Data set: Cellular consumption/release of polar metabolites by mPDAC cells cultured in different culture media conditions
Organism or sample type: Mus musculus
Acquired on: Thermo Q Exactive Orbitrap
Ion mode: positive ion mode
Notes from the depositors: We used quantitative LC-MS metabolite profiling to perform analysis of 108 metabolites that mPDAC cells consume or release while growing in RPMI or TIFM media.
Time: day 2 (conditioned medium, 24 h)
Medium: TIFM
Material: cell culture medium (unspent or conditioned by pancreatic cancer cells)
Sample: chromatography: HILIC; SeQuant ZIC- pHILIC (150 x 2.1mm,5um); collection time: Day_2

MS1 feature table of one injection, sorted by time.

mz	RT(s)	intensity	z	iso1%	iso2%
164.101	501	2.3e5	-	-	-
148.118	501	2.0e5	-	-	-
261.122	502	6.5e5	-	-	-
423.994	502	3.2e5	-	-	-
134.082	502	2.5e5	-	-	-
327.184	503	4.5e5	-	-	-
89.217	505	2.1e5	-	-	-
424.001	506	6.4e5	-	-	-
222.098	506	5.3e5	-	-	-
159.497	506	4.7e5	-	-	-
753.773	506	3.9e5	-	-	-
271.363	506	3.3e5	-	-	-
136.105	506	2.7e5	-	-	-
211.764	506	2.6e5	-	-	-
115.997	506	2.4e5	-	-	-
688.080	506	2.3e5	-	-	-
159.494	507	9.7e5	-	-	-
169.136	507	9.2e5	-	-	-
159.554	507	5.4e5	-	-	-
212.140	507	5.3e5	-	-	-
464.296	507	5.1e5	-	-	-
541.364	507	3.8e5	-	-	-
360.176	507	3.8e5	-	-	-
144.157	507	3.2e5	-	-	-
138.055	507	3.0e5	-	-	-
149.338	507	3.0e5	-	-	-
85.028	507	3.0e5	-	-	-
264.962	507	3.0e5	-	-	-
205.905	507	2.8e5	-	-	-
115.618	507	2.8e5	-	-	-
138.059	507	2.8e5	-	-	-
113.241	507	2.7e5	-	-	-
85.216	507	2.7e5	-	-	-
106.000	507	2.5e5	-	-	-
81.563	507	2.4e5	-	-	-
463.712	507	2.4e5	-	-	-
99.431	507	2.4e5	-	-	-
115.959	507	2.3e5	-	-	-
141.667	507	2.2e5	-	-	-
78.100	507	2.0e5	-	-	-
117.451	507	2.0e5	-	-	-
80.151	507	1.9e5	-	-	-
74.227	507	1.9e5	-	-	-
74.232	507	1.7e5	-	-	-
637.985	508	9.3e5	-	-	-
662.506	508	5.2e5	-	-	-
294.444	508	3.7e5	-	-	-
350.413	508	3.5e5	-	-	-
287.219	508	2.8e5	-	-	-
320.609	508	2.7e5	-	-	-
107.608	508	2.7e5	-	-	-
72.699	508	2.7e5	-	-	-
98.002	508	2.7e5	-	-	-
75.486	508	2.5e5	-	-	-
74.852	508	2.5e5	-	-	-
165.625	508	2.4e5	-	-	-
98.819	508	2.4e5	-	-	-
94.340	508	2.4e5	-	-	-
96.145	508	2.3e5	-	-	-
82.647	508	2.2e5	-	-	-
85.261	508	2.2e5	-	-	-
102.385	508	2.1e5	-	-	-
109.254	508	2.1e5	-	-	-
93.018	508	2.0e5	-	-	-
74.219	508	2.0e5	-	-	-
73.917	508	1.7e5	-	-	-
221.126	509	8.1e5	-	-	-
335.031	509	5.9e5	-	-	-
424.007	509	5.5e5	-	-	-
148.043	509	5.1e5	-	-	-
250.889	509	3.9e5	-	-	-
237.909	509	3.8e5	-	-	-
168.776	509	3.4e5	-	-	-
188.444	509	3.4e5	-	-	-
384.157	509	3.4e5	-	-	-
109.809	509	3.4e5	-	-	-
86.032	509	3.3e5	-	-	-
98.824	509	3.3e5	-	-	-
115.990	509	3.2e5	-	-	-
506.441	509	3.2e5	-	-	-
92.482	509	3.1e5	-	-	-
102.889	509	2.9e5	-	-	-
312.402	509	2.8e5	-	-	-
395.817	509	2.7e5	-	-	-
152.945	509	2.7e5	-	-	-
108.151	509	2.7e5	-	-	-
104.427	509	2.6e5	-	-	-
81.207	509	2.6e5	-	-	-
88.774	509	2.5e5	-	-	-
119.328	509	2.5e5	-	-	-
97.534	509	2.4e5	-	-	-
90.458	509	2.3e5	-	-	-
71.804	509	2.2e5	-	-	-
79.115	509	2.2e5	-	-	-
111.505	509	2.0e5	-	-	-
119.963	509	1.9e5	-	-	-
523.462	510	4.6e5	-	-	-
294.448	510	4.1e5	-	-	-
159.436	510	4.0e5	-	-	-
221.040	510	3.6e5	-	-	-
256.783	510	3.5e5	-	-	-
216.328	510	3.4e5	-	-	-
245.196	510	3.3e5	-	-	-
128.709	510	3.3e5	-	-	-
301.949	510	3.1e5	-	-	-
146.713	510	3.0e5	-	-	-
125.920	510	2.9e5	-	-	-
130.864	510	2.7e5	-	-	-
138.007	510	2.5e5	-	-	-
89.217	510	2.5e5	-	-	-
94.785	510	2.2e5	-	-	-
90.043	510	2.1e5	-	-	-
88.810	510	2.0e5	-	-	-
133.820	510	1.9e5	-	-	-
223.158	512	4.1e5	-	-	-
162.562	512	4.0e5	-	-	-
100.112	512	3.6e5	-	-	-
86.420	512	2.3e5	-	-	-
113.827	512	2.0e5	-	-	-
279.102	513	6.8e5	-	-	-
355.369	513	4.6e5	-	-	-
102.092	513	4.1e5	-	-	-
159.498	513	3.0e5	-	-	-
86.060	514	6.2e5	-	-	-
128.954	514	5.1e5	-	-	-
400.889	514	2.4e5	-	-	-
166.108	515	3.9e5	-	-	-
159.028	516	1.4e5	-	-	-
138.066	516	1.0e5	-	-	-
391.286	518	2.6e5	-	-	-
164.067	518	2.2e5	-	-	-
221.102	518	1.8e5	-	-	-
142.134	518	1.7e5	-	-	-
330.171	518	1.6e5	-	-	-
162.168	518	1.5e5	-	-	-
315.159	518	1.3e5	-	-	-
204.087	518	1.3e5	-	-	-
257.170	518	8.8e4	-	-	-
148.097	519	3.9e5	-	-	-
136.043	519	1.8e5	-	-	-
173.092	519	1.6e5	-	-	-
104.067	519	1.5e5	-	-	-
753.788	519	1.4e5	-	-	-
362.026	519	1.2e5	-	-	-
398.173	519	1.2e5	-	-	-
159.438	519	9.1e4	-	-	-
180.116	520	4.8e5	-	-	-
178.123	520	2.5e5	-	-	-
150.113	520	1.4e5	-	-	-
173.075	520	1.4e5	-	-	-
167.053	520	1.2e5	-	-	-
348.178	520	7.9e4	-	-	-
102.128	520	7.1e4	-	-	-
154.044	521	9.6e5	-	-	-
173.066	521	9.1e5	-	-	-
193.053	521	8.2e5	-	-	-
254.163	521	7.6e5	-	-	-
149.027	521	4.9e5	-	-	-
448.195	521	3.9e5	-	-	-
372.292	521	2.7e5	-	-	-
172.070	521	1.6e5	-	-	-
306.182	521	1.2e5	-	-	-
151.097	521	1.1e5	-	-	-
131.163	521	1.0e5	-	-	-
279.160	521	8.5e4	-	-	-
130.062	521	7.3e4	-	-	-
170.067	522	6.5e5	-	-	-
156.077	522	5.1e5	-	-	-
188.036	522	4.6e5	-	-	-
162.090	522	1.8e5	-	-	-
172.097	522	9.5e4	-	-	-
170.129	522	8.7e4	-	-	-
105.068	522	8.6e4	-	-	-
255.148	522	8.5e4	-	-	-
182.049	522	7.1e4	-	-	-
144.928	522	5.5e4	-	-	-
143.082	524	5.2e5	-	-	-
145.098	524	4.2e5	-	-	-
261.139	524	1.6e5	-	-	-
220.134	524	7.7e4	-	-	-
246.134	524	6.4e4	-	-	-
189.149	524	6.4e4	-	-	-
140.082	524	5.8e4	-	-	-
227.133	524	5.3e4	-	-	-
198.124	524	5.3e4	-	-	-
518.901	524	4.2e4	-	-	-
326.197	524	4.2e4	-	-	-
252.140	525	2.4e5	-	-	-
162.092	525	1.4e5	-	-	-
319.172	525	9.3e4	-	-	-
130.050	525	8.6e4	-	-	-
225.124	525	8.6e4	-	-	-
300.203	525	6.8e4	-	-	-
276.145	525	6.5e4	-	-	-
149.111	525	5.7e4	-	-	-
163.123	525	4.3e4	-	-	-
243.110	526	4.1e5	1	12	-
212.105	526	1.2e5	-	-	-
230.140	526	1.2e5	-	-	-
299.204	526	7.9e4	-	-	-
